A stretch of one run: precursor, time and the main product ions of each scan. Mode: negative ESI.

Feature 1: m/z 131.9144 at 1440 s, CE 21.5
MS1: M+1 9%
[(71.0227,1.9) (99.9244,8.0) (100.9323,5.8) (115.9194,100.0)]

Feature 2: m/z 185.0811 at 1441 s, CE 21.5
[(125.0960,18.2) (138.8899,10.1) (139.8887,7.1) (140.8986,62.1) (141.0910,43.2) (141.9031,5.6) (156.8938,100.0) (185.0810,34.6)]

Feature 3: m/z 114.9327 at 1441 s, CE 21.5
[(65.9286,0.8) (68.9943,17.2) (71.0124,1.1) (97.9299,12.0) (99.9243,60.1) (114.9328,100.0)]

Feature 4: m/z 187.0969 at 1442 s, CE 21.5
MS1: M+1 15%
[(74.0752,2.1) (99.9242,3.0) (113.8534,2.1) (113.9250,1.9) (115.9193,3.1) (116.9271,2.3) (125.0960,52.5) (126.0990,3.1) (142.8970,16.9) (143.0705,3.9) (143.8978,17.7) (153.9705,1.7) (158.8921,24.7) (159.8929,24.7) (169.0864,4.1) (182.9945,2.0) (187.0969,100.0)]

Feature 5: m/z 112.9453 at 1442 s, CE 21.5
[(59.0487,1.4) (68.9082,2.7) (68.9943,100.0)]

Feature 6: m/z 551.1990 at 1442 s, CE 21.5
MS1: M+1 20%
[(68.9943,11.1) (112.9843,100.0) (160.0364,1.5) (190.8132,1.8) (274.1132,2.1) (319.2949,1.7) (515.9366,1.8) (523.9109,1.9)]

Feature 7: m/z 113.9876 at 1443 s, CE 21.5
[(57.0331,4.0) (59.0486,5.9) (68.9943,100.0) (69.9976,86.6) (97.9299,21.9) (110.9794,1.4) (113.9877,15.6)]

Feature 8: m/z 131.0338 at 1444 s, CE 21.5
[(70.8934,3.3) (85.0643,9.0) (87.0438,30.5) (98.9377,6.0) (99.9245,30.7) (108.1189,3.7) (113.0232,4.3) (113.9249,100.0) (131.0337,14.5)]

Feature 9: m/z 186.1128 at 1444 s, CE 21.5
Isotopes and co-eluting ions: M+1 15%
[(70.9292,11.9) (123.8571,2.7) (125.0959,64.3) (127.8881,5.4) (141.9037,5.0) (142.8970,15.9) (158.8918,22.9) (186.1126,100.0)]

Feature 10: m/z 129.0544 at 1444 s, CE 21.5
[(52.9825,17.3) (84.9373,30.9) (85.0280,61.7) (99.9243,100.0) (100.9241,25.0) (101.0227,21.5) (129.0541,26.1)]

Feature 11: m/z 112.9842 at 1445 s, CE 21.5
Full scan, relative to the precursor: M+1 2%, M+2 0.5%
[(59.0487,1.5) (68.9942,100.0) (112.9843,10.2)]

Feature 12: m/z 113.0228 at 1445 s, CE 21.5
[(59.0488,1.6) (68.9942,100.0)]

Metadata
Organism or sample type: Solanum lycopersicum
MS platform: Thermo Q Exactive Plus Orbitrap
Material: roots
Strain: Moneymaker
Method: C30 reversed phase, negative mode
Extract: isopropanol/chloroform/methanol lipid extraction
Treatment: control (no waterlogging)
Title: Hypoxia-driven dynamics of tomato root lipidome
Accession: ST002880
